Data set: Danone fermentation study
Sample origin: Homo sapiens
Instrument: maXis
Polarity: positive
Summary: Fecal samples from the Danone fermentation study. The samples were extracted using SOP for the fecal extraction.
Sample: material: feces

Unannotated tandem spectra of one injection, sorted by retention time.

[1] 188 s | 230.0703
mz,intensity
230.071,100
105.033,48
215.022,25
197.012,22
149.059,12
179.001,9
163.028,9
225.063,8
181.039,7
150.062,7
160.992,6
207.053,6
106.037,4
212.099,3

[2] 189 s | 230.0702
mz,intensity
230.070,100
105.033,57
215.023,34
197.012,25
149.060,15
179.001,11
150.064,10
225.065,7
163.028,7
207.052,5
106.038,5
181.040,5
160.991,4
145.018,3

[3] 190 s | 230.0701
mz,intensity
230.071,100
105.033,62
215.023,32
197.012,23
179.002,18
149.059,16
106.037,10
163.028,10
225.065,9
150.063,8
181.038,7
160.991,6
207.056,5
212.099,5

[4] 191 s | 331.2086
mz,intensity
331.209,100
149.060,72
150.061,13
329.194,12
215.020,7
179.001,7
230.073,7
197.014,7
285.071,5
105.032,5
233.079,4
255.107,4
105.049,4
155.085,4

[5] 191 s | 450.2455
mz,intensity
450.242,100
447.739,23
188.100,17
439.249,16
232.130,13
447.239,11
89.061,11
210.118,10
133.086,10
155.101,9
105.032,9
144.079,9
233.083,9
276.160,9

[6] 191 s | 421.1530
mz,intensity
149.059,100
211.097,57
421.153,35
105.033,19
247.086,16
150.061,12
229.074,10
212.100,7
211.065,5
233.074,4
401.161,3

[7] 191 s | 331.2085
mz,intensity
331.207,100
149.061,76
329.193,14
230.061,8
150.062,6
179.001,6
226.109,5
283.091,4
215.022,4
105.038,4
197.010,4
217.081,4
285.030,3
149.090,3

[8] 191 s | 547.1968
mz,intensity
337.104,100
338.106,17
233.077,11
234.083,3

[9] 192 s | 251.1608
mz,intensity
251.162,100
249.141,8
105.033,6
131.072,6
247.085,6
89.061,6
229.080,5
221.108,5
149.062,5
97.025,3
148.114,3
236.077,3
145.065,3
173.137,3

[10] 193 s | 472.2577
mz,intensity
472.259,100
261.109,20
233.077,12
469.756,11
232.127,11
89.059,8
263.116,8
133.085,7
470.286,5
166.092,5
331.168,5
247.093,5
149.062,4
461.770,4

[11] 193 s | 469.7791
mz,intensity
261.114,100
89.061,97
233.076,83
133.086,77
232.128,69
461.273,56
262.112,44
177.113,40
166.088,33
179.029,32
468.260,31
276.090,31
450.278,26
153.054,22

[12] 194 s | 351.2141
mz,intensity
351.213,100
333.203,9
207.044,9
196.953,7
248.126,7
222.138,6
135.078,6
179.002,6
245.090,6
349.161,6
318.135,5
197.016,5
335.183,5
140.068,5

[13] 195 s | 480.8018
mz,intensity
89.060,100
133.085,71
177.111,64
188.104,41
144.078,36
166.091,32
243.154,27
221.133,26
175.100,23
155.103,19
149.059,17
283.171,17
124.082,14
199.128,12

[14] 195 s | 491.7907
mz,intensity
177.111,100
210.118,84
483.277,79
133.085,75
89.061,60
188.104,49
276.159,37
232.130,36
233.077,34
144.078,31
149.060,31
303.028,30
483.768,27
481.297,22

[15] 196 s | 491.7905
mz,intensity
483.290,100
89.061,99
166.088,62
215.027,43
233.074,38
197.012,37
489.416,34
263.087,31
469.741,31
232.129,30
133.086,30
105.031,27
281.169,27
483.218,27

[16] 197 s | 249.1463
mz,intensity
249.148,100
105.035,22
215.024,9
197.018,9
102.977,7
223.142,7
133.071,6
220.059,6
212.979,6
106.035,5
189.042,5
135.119,5
115.053,5
206.040,5

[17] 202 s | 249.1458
mz,intensity
249.145,100
217.104,9
207.775,9
220.094,9
163.068,8
129.027,8
159.081,8
233.184,8
214.030,7
132.953,6
129.052,6
216.094,6
233.114,6
112.082,5

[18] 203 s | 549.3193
mz,intensity
337.105,100
338.105,19
233.077,11
89.058,10
133.086,8
177.110,6
232.130,5
166.089,5
144.076,4
339.111,4
210.118,3
87.047,3

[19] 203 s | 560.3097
mz,intensity
560.309,100
337.103,10
557.828,9
549.810,7
558.326,7
557.299,6
133.086,5
254.139,5
181.051,4
87.045,4
210.119,3
221.138,3
549.325,3
232.119,3

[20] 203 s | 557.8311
mz,intensity
549.318,100
557.834,80
549.818,79
210.112,71
177.111,63
133.086,58
166.090,44
276.159,41
147.119,38
221.141,38
232.133,38
134.091,37
277.097,37
547.347,36

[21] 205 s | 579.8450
mz,intensity
571.335,100
579.853,98
89.060,94
133.086,85
337.108,77
571.830,63
188.107,60
365.134,60
267.156,59
177.114,54
221.139,48
366.147,38
568.860,38
210.115,38

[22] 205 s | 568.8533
mz,intensity
133.086,100
89.060,93
210.115,32
177.115,32
567.289,31
337.108,25
188.104,23
525.191,21
166.091,19
221.143,18
243.151,18
111.073,16
333.151,14
567.341,14

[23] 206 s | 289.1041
mz,intensity
289.102,100
185.099,11
149.058,10
105.032,10
135.060,8
267.054,8
212.044,8
213.155,8
123.114,7
160.014,7
133.103,7
250.088,7
167.035,7
169.083,7

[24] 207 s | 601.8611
mz,intensity
601.857,100
177.114,43
89.058,41
593.356,40
133.083,32
590.864,28
407.055,27
215.021,26
232.132,23
337.110,22
357.139,20
365.134,19
289.107,18
234.078,17

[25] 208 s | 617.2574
mz,intensity
617.261,100
89.062,19
177.111,12
133.087,12
210.115,11
188.106,8
614.254,8
615.356,7
144.077,6
612.880,5
337.110,5
232.118,5
166.091,5
178.111,4

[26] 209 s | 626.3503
mz,intensity
626.347,100
468.246,41
593.334,34
344.174,20
594.338,20
624.377,16
623.872,13
469.251,12
89.059,12
177.112,10
343.165,8
133.094,8
327.159,8
615.359,8

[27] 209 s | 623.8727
mz,intensity
622.033,100
593.332,91
133.086,89
344.173,72
468.248,71
623.875,69
89.061,57
177.108,47
301.155,34
479.278,33
615.363,32
621.912,31
469.257,30
217.097,30

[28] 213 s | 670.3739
mz,intensity
670.375,100
667.893,43
668.397,41
163.076,17
133.089,11
667.848,11
668.310,11
85.030,10
365.133,10
355.201,9
372.085,9
349.171,9
642.745,9
273.183,8

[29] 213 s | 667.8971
mz,intensity
667.896,100
177.112,49
659.395,33
665.203,30
665.399,28
337.106,27
459.226,26
234.102,25
481.244,24
523.119,24
133.086,23
145.088,23
523.605,23
80.055,22

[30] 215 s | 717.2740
mz,intensity
717.279,100
714.401,85
714.908,82
715.402,29
315.120,16
181.045,12
713.421,11
210.112,10
515.146,10
215.078,9
443.046,9
695.399,9
95.087,8
429.092,8

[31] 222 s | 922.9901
mz,intensity
789.990,100
677.972,67
565.959,38
247.931,33
321.932,26
453.945,16
229.922,14
545.956,14
791.000,14
319.934,12
333.184,11
543.954,10
248.918,10
566.952,10

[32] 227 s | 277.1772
mz,intensity
277.178,100
184.105,19
127.111,12
219.057,11
216.147,11
223.084,10
236.102,10
95.034,8
185.134,8
103.052,8
163.025,8
201.152,8
198.090,7
257.977,7

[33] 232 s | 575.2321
mz,intensity
337.105,100
261.109,41
338.108,19
262.111,6
365.137,5
339.112,3

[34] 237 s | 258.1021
mz,intensity
258.102,100
215.023,36
197.012,20
164.081,17
197.084,15
105.033,14
206.088,13
179.001,12
163.076,11
177.069,7
209.068,6
160.991,5
233.034,3
216.020,3

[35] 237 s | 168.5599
mz,intensity
105.034,100
166.056,50
115.005,13
133.021,12
151.024,12
112.990,10
135.055,9
106.034,7
88.967,7
126.064,6
123.119,6
134.022,6
157.053,6
157.150,6

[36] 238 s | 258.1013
mz,intensity
258.101,100
215.023,36
197.084,27
197.012,25
164.078,16
206.089,15
163.075,14
179.001,13
105.033,12
117.091,6
160.991,6
209.068,5
191.057,5
145.068,4

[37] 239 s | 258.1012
mz,intensity
258.101,100
215.023,38
197.083,33
197.012,30
206.087,20
163.075,18
179.000,17
105.033,17
164.078,17
209.064,9
160.992,6
117.090,6
145.068,5
154.075,5

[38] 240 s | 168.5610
mz,intensity
105.032,100
166.056,52
157.051,36
139.041,6
151.086,5
110.107,5
114.043,5
131.005,4
95.053,4
115.005,4
165.045,4
146.970,4
161.195,4
122.975,3

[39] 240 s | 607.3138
mz,intensity
387.206,100
366.139,81
607.317,54
261.108,53
365.136,48
369.197,39
313.094,24
287.116,23
367.141,20
251.094,17
351.181,16
367.069,16
231.090,16
269.104,13

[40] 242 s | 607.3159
mz,intensity
387.206,100
607.317,77
365.135,51
366.138,39
369.194,33
287.114,28
388.211,24
261.106,19
367.142,18
262.108,14
333.172,12
370.199,11
351.187,10
507.224,9

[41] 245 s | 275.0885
mz,intensity
275.087,100
256.155,9
157.084,8
240.040,7
98.990,6
195.071,5
105.032,5
127.072,5
247.250,5
220.107,5
135.970,5
142.123,5
187.064,5
213.923,5

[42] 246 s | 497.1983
mz,intensity
261.110,100
497.196,24
259.093,18
262.113,8
437.171,6
260.104,5
129.072,3

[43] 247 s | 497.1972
mz,intensity
261.110,100
259.094,66
497.202,32
262.114,7
437.172,6
260.091,5
377.154,4
258.029,3

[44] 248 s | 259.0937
mz,intensity
259.093,100
216.028,1

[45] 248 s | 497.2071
mz,intensity
259.095,100
261.111,60
497.204,15
260.098,12
262.113,9

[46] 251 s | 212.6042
mz,intensity
149.059,100
105.032,54
106.037,18
150.062,15
175.145,8
84.963,7
166.126,5
202.121,5
179.002,4
111.118,4
210.098,4
188.099,4
126.061,4
141.089,4

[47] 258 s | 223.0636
mz,intensity
223.061,100
207.033,24
105.034,22
210.080,21
209.007,20
135.078,18
191.087,16
213.044,16
189.132,15
159.032,15
179.140,15
194.996,15
191.003,14
118.991,13

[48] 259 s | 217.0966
mz,intensity
217.099,100
105.035,20
204.054,13
179.004,8
215.023,8
208.027,7
197.026,6
194.084,6
133.922,5
193.060,5
160.993,5
185.971,5
194.104,5
197.013,5

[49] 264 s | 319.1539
mz,intensity
105.033,100
261.108,96
150.062,94
149.060,81
224.124,71
82.997,63
294.031,63
300.097,63
317.167,63
212.914,60
271.112,56
275.103,54
240.972,52
135.117,50

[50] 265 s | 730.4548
mz,intensity
730.455,100
605.370,28
480.289,16
313.193,12
606.368,9
349.178,7
481.288,7
131.082,6
479.279,5
125.061,5
127.080,5
291.161,5
728.429,5
498.305,5

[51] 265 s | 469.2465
mz,intensity
261.110,100
233.084,41
469.251,36
215.019,14
334.920,13
467.262,13
267.207,13
83.089,12
373.090,12
197.020,11
262.040,11
455.205,10
351.066,10
216.026,9

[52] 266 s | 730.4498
mz,intensity
730.452,100
605.365,47
480.293,15
313.194,13
606.367,11
607.371,10
479.285,9
195.118,8
565.823,8
177.057,8
563.823,8
708.032,7
365.132,7
481.288,7

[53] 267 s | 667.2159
mz,intensity
353.099,100
337.105,62
354.101,19
338.106,13
337.064,4
353.035,3

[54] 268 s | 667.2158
mz,intensity
353.099,100
337.104,46
354.103,14
338.106,11
355.104,3

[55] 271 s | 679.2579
mz,intensity
365.138,100
337.105,40
366.137,34
353.100,10
338.103,6
367.123,6
339.124,4
243.001,4
337.063,4
175.088,3
636.293,3
384.970,3
659.337,3
365.055,3

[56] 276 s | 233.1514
mz,intensity
233.149,100
105.034,13
197.010,8
202.106,6
185.046,5
212.136,5
200.120,5
205.073,5
219.096,5
223.049,5
178.995,4
190.046,4
223.133,4
210.117,4

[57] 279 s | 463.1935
mz,intensity
463.194,100
347.111,11
189.026,3
247.249,2
460.259,2
233.076,2
461.215,2
348.108,2
89.061,2
461.242,2
131.070,2
457.313,2
232.098,2
415.148,2

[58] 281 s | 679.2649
mz,intensity
365.135,100
337.107,62
366.139,20
338.110,11
335.221,6
493.098,5
367.135,4
337.061,4
335.193,4
642.499,4
185.027,4
293.182,4
366.202,3
411.166,3

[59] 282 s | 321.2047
mz,intensity
321.202,100
273.227,12
137.059,11
169.106,10
93.069,9
245.097,9
235.136,9
221.078,8
226.844,8
111.074,7
216.103,7
293.124,7
319.229,7
111.115,7

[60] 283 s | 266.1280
mz,intensity
182.034,100
210.064,82
191.038,64
238.097,58
219.053,57
237.063,57
154.001,50
163.008,50
140.005,48
201.044,24
183.033,22
190.985,20
239.100,18
114.010,17

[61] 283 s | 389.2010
mz,intensity
266.127,100
238.097,61
182.036,20
210.066,12
154.003,11
140.003,10
219.061,10
265.059,9
321.120,9
237.067,7
201.046,6
363.060,6
247.101,6
191.041,6

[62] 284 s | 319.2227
mz,intensity
319.222,100
317.198,24
163.074,12
151.063,9
276.125,9
110.105,9
317.145,8
266.994,8
254.096,7
273.046,7
143.102,7
119.090,6
242.078,6
300.174,6

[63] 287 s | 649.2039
mz,intensity
337.104,100
335.089,15
338.110,13
335.219,3

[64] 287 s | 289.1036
mz,intensity
289.107,100
105.031,24
229.042,15
282.098,12
218.125,11
258.094,11
271.242,11
149.058,11
254.008,11
99.077,10
113.097,10
220.063,10
131.070,9
136.123,9

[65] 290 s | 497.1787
mz,intensity
497.181,100
261.110,44
495.207,16
262.114,16
381.093,11
233.078,10
245.105,9
299.197,8
452.149,8
249.053,8
389.875,8
393.075,8
441.155,7
495.259,7

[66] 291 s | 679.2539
mz,intensity
365.136,100
337.104,79
366.142,34
338.111,8
367.134,6
334.202,5
647.601,3
357.171,3
339.117,3
359.062,3
502.189,3
320.104,3
283.127,3

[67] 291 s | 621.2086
mz,intensity
307.094,100
337.102,42
308.099,18
338.111,9
279.165,6
247.935,6
309.085,5
305.188,5
393.970,4
398.054,4
265.204,4
274.929,4
472.678,4
549.724,4

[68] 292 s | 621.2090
mz,intensity
307.094,100
337.106,25
308.098,15
338.111,7
307.043,6
339.191,6
274.937,6
414.946,6
241.143,5
365.139,5
545.207,5
243.940,4
183.117,4
277.103,4

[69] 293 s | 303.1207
mz,intensity
303.118,100
149.059,26
288.005,11
163.077,11
301.098,9
135.084,8
81.066,8
256.147,8
121.101,7
163.037,6
167.083,6
277.762,6
105.038,6
257.061,6

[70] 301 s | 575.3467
mz,intensity
337.102,100
261.110,55
365.133,16
262.115,15
366.143,15
125.099,13
387.241,13
557.336,12
338.105,11
227.125,11
539.319,9
175.079,7
193.187,7
189.116,6

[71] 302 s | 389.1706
mz,intensity
371.258,100
325.251,57
389.165,33
353.250,18
145.102,17
326.256,15
147.119,11
373.279,11
213.166,10
372.268,9
185.137,9
231.169,8
243.137,8
223.154,7

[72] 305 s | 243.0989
mz,intensity
243.102,100
232.120,37
238.008,32
169.147,28
157.064,23
95.084,20
182.081,20
220.076,20
126.098,17
163.068,17
162.003,16
223.128,16
85.102,16
105.033,16

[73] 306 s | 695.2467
mz,intensity
381.130,100
337.105,29
382.132,22
338.106,6
383.133,5
693.433,3

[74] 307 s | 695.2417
mz,intensity
381.130,100
382.133,24
337.105,20
693.431,6
338.108,5
119.087,4
299.152,3
381.042,3
382.096,3
451.046,3

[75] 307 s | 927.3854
mz,intensity
927.382,100
923.015,26
867.359,19
868.368,9
924.023,8
747.317,6
365.213,6
807.344,4
869.362,4
247.150,4
507.234,3
221.132,3
925.426,3
131.090,3

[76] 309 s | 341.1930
mz,intensity
341.194,100
163.077,45
105.033,29
339.109,12
164.084,4
199.000,3
243.055,3
153.090,3
265.104,3
301.032,3
246.997,3
161.055,3
291.080,3
167.105,3

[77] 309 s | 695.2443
mz,intensity
381.131,100
337.102,31
382.134,18
693.445,8
341.191,5
338.107,4
339.112,4
383.138,3
215.079,3

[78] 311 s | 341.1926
mz,intensity
341.192,100
163.076,75
339.111,16
105.032,14
285.131,8
305.249,6
205.165,5
149.054,5
283.018,4
280.124,4
287.707,4
123.115,3
115.073,3
255.130,3

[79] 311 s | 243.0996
mz,intensity
124.028,100
133.098,94
231.917,94
187.037,92
109.096,89
81.071,81
202.070,78
216.103,78
135.080,75
207.175,72
187.915,64
124.121,61
161.083,61
214.988,58

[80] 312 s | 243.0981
mz,intensity
243.095,100
123.119,26
201.117,25
99.118,24
147.114,23
205.032,22
119.084,21
121.030,21
225.189,21
95.085,20
189.127,20
215.026,20
125.030,18
132.084,17

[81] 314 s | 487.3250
mz,intensity
487.323,100
182.049,6
421.106,6
269.026,6
334.102,6
485.279,6
333.148,6
172.950,5
214.166,5
233.105,5
255.165,5
455.181,5
221.125,5
311.157,5

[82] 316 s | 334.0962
mz,intensity
149.059,100
334.096,17
150.063,15
105.033,10

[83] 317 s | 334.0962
mz,intensity
149.060,100
334.098,20
150.063,14
105.033,10
215.024,4

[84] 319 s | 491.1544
mz,intensity
334.096,100
149.059,19
335.099,10
105.034,9
475.105,8
215.022,6
197.012,5
179.001,4
371.079,4

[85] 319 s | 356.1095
mz,intensity
149.060,100
356.108,30
105.034,19
197.010,5
215.024,4
311.078,4

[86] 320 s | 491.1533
mz,intensity
334.096,100
149.060,19
335.099,10
105.034,8
475.108,8
197.011,5
215.023,5
371.080,4
179.002,4

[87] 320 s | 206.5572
mz,intensity
105.033,100
197.013,33
106.037,19
195.053,13
179.001,10
204.054,10
77.037,6
165.108,6
195.030,6
160.990,5
132.974,5
168.952,4
179.997,4
95.047,4

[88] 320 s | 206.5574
mz,intensity
105.033,100
195.050,25
204.053,23
165.112,11
179.004,10
197.011,10
106.034,7
77.037,4

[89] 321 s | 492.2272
mz,intensity
334.096,100
149.059,20
335.100,10
105.033,9
475.104,7
215.023,6
197.012,6
179.002,5
371.081,4

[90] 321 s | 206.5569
mz,intensity
105.033,100
195.050,37
197.010,27
178.998,25
204.053,13
165.111,10
150.982,8
106.035,8
148.085,7
196.130,7
167.106,6
102.893,6
164.968,6
186.221,5

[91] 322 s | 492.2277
mz,intensity
334.097,100
149.059,20
335.099,9
475.107,8
105.033,8
215.023,7
197.012,5
179.002,4
371.082,4
